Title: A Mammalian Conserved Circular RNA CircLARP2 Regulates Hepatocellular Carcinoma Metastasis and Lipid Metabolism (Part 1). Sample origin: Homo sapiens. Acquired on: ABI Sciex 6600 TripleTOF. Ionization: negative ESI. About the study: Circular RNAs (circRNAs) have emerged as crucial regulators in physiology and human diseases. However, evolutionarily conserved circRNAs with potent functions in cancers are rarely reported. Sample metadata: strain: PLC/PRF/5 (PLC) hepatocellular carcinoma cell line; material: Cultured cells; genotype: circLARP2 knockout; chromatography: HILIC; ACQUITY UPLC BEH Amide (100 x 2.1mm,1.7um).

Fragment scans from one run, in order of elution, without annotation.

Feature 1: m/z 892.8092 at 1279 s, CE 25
102.9569 (1102) 112.9850 (9999) 180.9730 (1975) 248.9617 (8368) 259.2657 (965) 280.9215 (3420) 290.9518 (1732) 316.9490 (3759) 345.2736 (995) 348.9070 (2381) 384.9360 (2130) 399.0748 (1293) 400.9234 (1407) 416.8969 (4724) 484.8879 (1789)

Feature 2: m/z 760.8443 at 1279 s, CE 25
102.9561 (1214) 112.9849 (5688) 161.0759 (930) 216.9437 (2629) 226.9648 (1016) 248.9628 (2031) 284.9321 (9999) 352.9197 (7411) 420.9100 (2198) 720.1415 (876)

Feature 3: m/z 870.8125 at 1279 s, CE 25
93.8624 (1250) 112.9849 (7294) 174.9561 (4829) 194.1400 (1349) 242.9442 (9999) 248.9616 (2400) 310.9341 (7006) 326.9193 (1925) 378.9193 (6098) 394.9052 (1700) 404.9143 (1413)

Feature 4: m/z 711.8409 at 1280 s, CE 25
112.9849 (9999) 173.9124 (500) 174.9559 (463) 180.9730 (2741) 213.9138 (2071) 235.9260 (3025) 248.9605 (5385) 303.9308 (690) 316.9492 (1139) 371.9152 (819)

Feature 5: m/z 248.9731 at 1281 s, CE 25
112.9849 (9999) 248.9739 (2654)

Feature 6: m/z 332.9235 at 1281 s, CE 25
112.9849 (9999) 180.9730 (765) 265.1488 (229)

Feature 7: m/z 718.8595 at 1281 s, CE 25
112.9850 (2160) 129.9745 (290) 158.9773 (323) 174.9559 (5307) 203.7617 (260) 213.7791 (967) 226.9662 (867) 242.9441 (9999) 248.9615 (766) 301.9452 (502) 310.9327 (4714) 343.0408 (263) 370.6841 (258) 378.9207 (2534) 420.8864 (266) 573.5157 (320)

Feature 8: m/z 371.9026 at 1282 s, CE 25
87.9240 (889) 103.9195 (1831) 235.9267 (9999) 330.8622 (1008)

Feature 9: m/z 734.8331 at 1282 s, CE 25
112.9848 (5078) 174.9554 (5527) 180.9722 (919) 242.9443 (9999) 248.9610 (1846) 258.9324 (2328) 301.9029 (1720) 310.9327 (6991) 326.9202 (3737) 378.9195 (3208) 394.9073 (2389) 563.3199 (905)

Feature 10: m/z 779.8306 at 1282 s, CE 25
102.9562 (1115) 112.9849 (9999) 129.9751 (1094) 166.0849 (952) 180.9729 (2494) 211.2243 (844) 235.9266 (2353) 248.9610 (5659) 292.8286 (825) 316.9507 (1953) 317.9695 (1060) 370.8615 (867) 412.8987 (1166) 423.9263 (932) 458.5100 (946) 675.8521 (959)

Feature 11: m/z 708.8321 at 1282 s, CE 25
112.9849 (9999) 164.9268 (2832) 174.9565 (4958) 216.9431 (3471) 232.9157 (5620) 242.9448 (6015) 248.9606 (3164) 275.0674 (1324) 284.9319 (7133) 300.9034 (5429) 352.9196 (4184) 368.8947 (5156)

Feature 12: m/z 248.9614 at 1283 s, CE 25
112.9849 (9999)

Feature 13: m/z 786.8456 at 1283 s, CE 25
112.9852 (2445) 132.8687 (424) 174.9563 (5082) 183.9510 (532) 226.9651 (1024) 238.9357 (605) 242.9438 (9999) 248.9610 (1094) 294.9548 (758) 301.9409 (550) 310.9317 (5395) 315.8836 (420) 378.9214 (4184)

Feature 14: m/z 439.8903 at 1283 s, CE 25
97.0137 (384) 97.1233 (378) 103.8929 (408) 103.9193 (612) 112.9853 (1653) 129.8425 (426) 208.2426 (449) 214.1699 (934) 214.1910 (844) 235.9265 (9999) 397.1582 (462) 405.6608 (446)

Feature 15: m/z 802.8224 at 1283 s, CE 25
103.8675 (1148) 112.9851 (7485) 174.9558 (4702) 242.9441 (9999) 248.9602 (1632) 258.9350 (1579) 310.9298 (5429) 316.9521 (1294) 326.9211 (3437) 378.9211 (4580) 390.8688 (1208) 394.9072 (3816)

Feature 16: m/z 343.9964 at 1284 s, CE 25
103.9196 (1171) 104.9272 (586) 117.0229 (368) 158.9621 (360) 227.9845 (671) 245.9969 (441) 256.0150 (2115) 271.9752 (483) 299.9709 (485) 300.0063 (6943) 301.9030 (704) 343.9965 (9999)

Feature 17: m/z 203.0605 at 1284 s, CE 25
114.9380 (941) 116.9282 (220) 118.9657 (981) 156.9990 (432) 158.9975 (580) 160.8927 (507) 161.0129 (9999) 201.0449 (357) 203.0606 (2717)

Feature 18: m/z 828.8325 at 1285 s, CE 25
112.9847 (7738) 129.9757 (1449) 130.9549 (1352) 202.9519 (1388) 213.8549 (4719) 248.9572 (1643) 284.9328 (7900) 352.9213 (9999) 420.9088 (5029) 745.3616 (1640)

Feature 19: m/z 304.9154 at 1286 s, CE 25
146.9607 (1517) 174.9560 (9999) 304.9149 (390)

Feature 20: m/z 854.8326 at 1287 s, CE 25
102.9560 (1136) 112.9850 (4819) 174.9564 (3730) 185.9744 (1021) 210.2341 (991) 224.1881 (855) 242.9436 (9999) 248.9615 (1499) 296.7058 (1008) 310.9326 (6010) 362.8444 (953) 362.9421 (1157) 378.9200 (5263) 446.9052 (2058) 514.9061 (1044)

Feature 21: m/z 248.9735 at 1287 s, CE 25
112.9849 (9999) 180.9118 (331) 248.9740 (3457)

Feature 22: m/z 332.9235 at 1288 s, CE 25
112.9849 (9999) 180.9735 (729) 265.1497 (408)

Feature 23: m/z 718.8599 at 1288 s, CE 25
112.9847 (2223) 129.9752 (409) 174.9560 (5410) 219.8659 (397) 226.9663 (814) 242.9444 (9999) 248.9636 (482) 294.9519 (439) 310.9322 (5117) 378.8703 (630) 378.9206 (2556) 446.8467 (620) 453.0914 (402)

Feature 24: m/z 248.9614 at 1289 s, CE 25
112.9849 (9999) 180.9118 (606)

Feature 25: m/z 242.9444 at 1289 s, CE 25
146.9608 (2398) 174.9559 (9999)

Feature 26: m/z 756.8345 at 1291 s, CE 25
102.9567 (2236) 112.9847 (9999) 180.9715 (1395) 214.0735 (3464) 248.9617 (3217) 280.9219 (3130) 301.9443 (1800) 348.9101 (4372) 400.9231 (1631) 416.8992 (5712) 533.6888 (1566)

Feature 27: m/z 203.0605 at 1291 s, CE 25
114.9382 (611) 115.9200 (279) 118.9656 (1091) 156.9984 (553) 158.9971 (522) 160.8923 (319) 161.0130 (9999) 175.0658 (217) 201.0449 (267) 203.0603 (2494)

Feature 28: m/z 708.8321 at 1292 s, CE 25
94.0023 (1456) 102.9558 (2500) 112.9844 (8266) 174.9562 (4089) 216.9417 (3000) 232.9141 (4038) 242.9442 (3054) 262.2238 (1714) 284.9337 (9999) 284.9655 (1806) 300.9066 (3637) 301.9058 (3850) 352.9236 (5200) 366.1070 (1645) 368.8954 (4060) 430.4354 (1712) 430.9647 (1661) 436.8941 (2419) 510.9095 (2091) 521.7029 (2014) 542.4209 (1692)

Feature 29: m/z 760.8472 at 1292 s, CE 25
85.1058 (1262) 112.9846 (8339) 214.2207 (1772) 214.2401 (2844) 216.9435 (2352) 242.9445 (1295) 284.9320 (9784) 352.9200 (9999) 420.9085 (2374)

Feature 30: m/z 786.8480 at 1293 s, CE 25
112.9849 (6762) 132.1414 (1204) 174.9562 (5082) 226.9650 (1434) 242.9437 (9999) 248.9591 (1318) 310.9336 (5497) 378.8682 (1798) 378.9216 (3571) 446.8466 (2320) 484.8459 (1269) 592.5833 (1175) 638.1093 (1313)

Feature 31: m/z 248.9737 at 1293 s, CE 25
112.9849 (9999) 180.9119 (1590) 180.9730 (230) 248.9741 (5205)

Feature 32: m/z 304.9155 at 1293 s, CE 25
146.9608 (1677) 174.9560 (9999) 304.9152 (280)

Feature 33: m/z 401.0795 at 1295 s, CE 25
112.9849 (9999) 170.9767 (405) 174.9562 (305) 180.9724 (1628) 183.8889 (310) 213.9439 (843) 213.9698 (614) 248.9009 (1694) 248.9591 (709) 264.8758 (428) 264.9361 (861) 307.0227 (545) 313.1006 (980) 331.1093 (1902) 333.0051 (864) 357.0914 (1538)

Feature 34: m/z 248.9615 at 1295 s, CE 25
112.9849 (9999) 180.9119 (2318) 180.9729 (221)

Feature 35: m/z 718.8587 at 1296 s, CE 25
95.9973 (777) 102.9565 (1324) 112.9848 (3908) 131.8989 (666) 146.0320 (793) 158.9768 (830) 174.9560 (6044) 180.9397 (728) 242.9440 (9999) 263.9680 (886) 304.9163 (951) 310.8687 (843) 310.9325 (4365) 378.8657 (1575) 378.9226 (2988) 446.8467 (2021) 716.7043 (915)

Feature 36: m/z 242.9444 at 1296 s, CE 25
146.9608 (2646) 174.9559 (9999)

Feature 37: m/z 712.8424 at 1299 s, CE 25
108.0100 (698) 112.9850 (3459) 129.9759 (683) 174.9566 (2065) 304.9149 (9999) 372.9066 (2514) 437.8249 (737) 440.8292 (1312) 440.8956 (889) 674.2717 (762)

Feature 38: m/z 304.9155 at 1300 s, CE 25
146.9608 (1711) 174.9559 (9999) 304.9160 (335)

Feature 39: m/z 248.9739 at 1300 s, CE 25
112.9849 (9999) 180.9119 (4118) 180.9731 (218) 198.9232 (368) 248.9740 (7782)

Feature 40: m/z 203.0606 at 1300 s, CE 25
114.9381 (500) 118.9657 (1034) 156.9992 (753) 158.9974 (551) 160.8930 (240) 161.0129 (9999) 175.0659 (237) 203.0603 (2946)

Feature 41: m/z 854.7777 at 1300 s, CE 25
112.9849 (9999) 149.1446 (2617) 174.9559 (3950) 217.9122 (3330) 242.9445 (4877) 308.1760 (2438) 310.9324 (4480) 342.3631 (2795) 378.8623 (2546) 378.9202 (4331) 387.9157 (2820) 407.1801 (2717)

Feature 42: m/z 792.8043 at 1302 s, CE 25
102.9560 (3706) 112.9850 (9999) 180.9727 (4563) 209.8284 (3073) 217.9230 (5800) 248.9622 (4135) 256.8376 (2844) 277.7789 (3479) 316.8893 (6020) 319.2805 (2951) 384.8771 (8149) 452.8639 (8754) 520.8649 (4648)

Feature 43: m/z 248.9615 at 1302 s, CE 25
112.9849 (9999) 180.9119 (4912) 198.9226 (416)

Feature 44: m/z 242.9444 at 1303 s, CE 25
146.9608 (2759) 174.9559 (9999)

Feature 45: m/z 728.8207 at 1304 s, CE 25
102.9566 (2339) 112.9851 (9999) 119.8937 (2114) 153.9382 (1972) 174.9563 (3073) 176.7876 (2282) 217.9184 (2445) 252.9155 (2641) 304.9151 (5224) 388.8947 (5390)

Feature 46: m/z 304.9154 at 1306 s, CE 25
146.9608 (1639) 174.9560 (9999) 304.9151 (394)

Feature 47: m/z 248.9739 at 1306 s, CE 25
112.9849 (9999) 152.9171 (240) 180.9120 (7323) 180.9705 (231) 198.9232 (483) 220.9050 (220) 248.9740 (9003)

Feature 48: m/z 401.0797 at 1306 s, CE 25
77.0645 (736) 112.9851 (9999) 180.9726 (1538) 196.8860 (1155) 213.8079 (1941) 248.9014 (5722) 264.8755 (1483) 264.9387 (2502) 307.0218 (1684) 313.1000 (2663) 324.0910 (798) 331.1109 (6152) 333.0044 (1605) 357.0903 (5224)

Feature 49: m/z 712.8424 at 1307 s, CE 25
112.9851 (2976) 174.9564 (2595) 213.8624 (2568) 271.2932 (699) 304.9156 (9999) 372.9050 (2152) 440.8300 (1537) 508.8133 (1165)

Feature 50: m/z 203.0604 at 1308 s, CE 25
114.9383 (336) 115.9204 (227) 118.9656 (893) 156.9991 (663) 158.9970 (490) 161.0129 (9999) 175.0657 (246) 201.0451 (224) 203.0603 (2644)

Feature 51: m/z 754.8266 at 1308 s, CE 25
112.9849 (8066) 174.9557 (2634) 216.8892 (5063) 278.9163 (7997) 346.9061 (3825) 414.8922 (9999) 428.2363 (3257) 482.8130 (3506) 655.7914 (2612)

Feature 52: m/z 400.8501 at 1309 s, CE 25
112.9849 (9999) 127.9822 (1048) 180.9724 (2434) 196.8856 (1402) 204.9648 (1009) 214.9336 (1077) 214.9531 (1527) 235.1416 (1157) 248.9002 (6733) 264.8755 (1963) 264.9385 (2578) 294.9662 (1435) 296.8585 (1279) 307.0238 (1411) 313.0989 (3896) 331.1096 (6884) 333.0032 (1880) 357.0895 (6132)

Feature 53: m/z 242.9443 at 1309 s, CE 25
146.9608 (2549) 174.9559 (9999)

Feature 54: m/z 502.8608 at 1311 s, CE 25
112.9844 (790) 114.0354 (722) 174.9561 (4716) 304.9147 (9999) 385.2623 (900) 434.8730 (1611) 462.3245 (985)

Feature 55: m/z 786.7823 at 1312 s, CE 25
112.9849 (9652) 174.9559 (4987) 214.8246 (4379) 227.2273 (3283) 242.9442 (6244) 301.9076 (4243) 378.8598 (6664) 446.8463 (9999)

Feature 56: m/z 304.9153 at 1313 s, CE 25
146.9608 (1759) 174.9559 (9999) 304.9150 (416)

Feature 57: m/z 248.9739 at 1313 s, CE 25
112.9849 (9975) 152.9173 (286) 180.9118 (9999) 180.9729 (300) 198.9227 (818) 220.9065 (241) 248.9740 (9730)

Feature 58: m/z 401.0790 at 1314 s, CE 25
112.9849 (9999) 125.9054 (1242) 168.7993 (1001) 180.9130 (1434) 180.9721 (1697) 191.1607 (1088) 248.9014 (6913) 264.8746 (2099) 264.9393 (3862) 307.0253 (1866) 313.1000 (2898) 331.1111 (8378) 333.0030 (1598) 357.0885 (6313)

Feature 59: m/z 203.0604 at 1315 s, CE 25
114.9381 (464) 118.9656 (939) 156.9986 (673) 158.9973 (449) 161.0129 (9999) 203.0604 (2729)

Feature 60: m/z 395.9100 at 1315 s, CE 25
76.0266 (967) 174.9561 (1393) 191.9465 (9999) 306.9128 (1207) 327.8627 (1197)
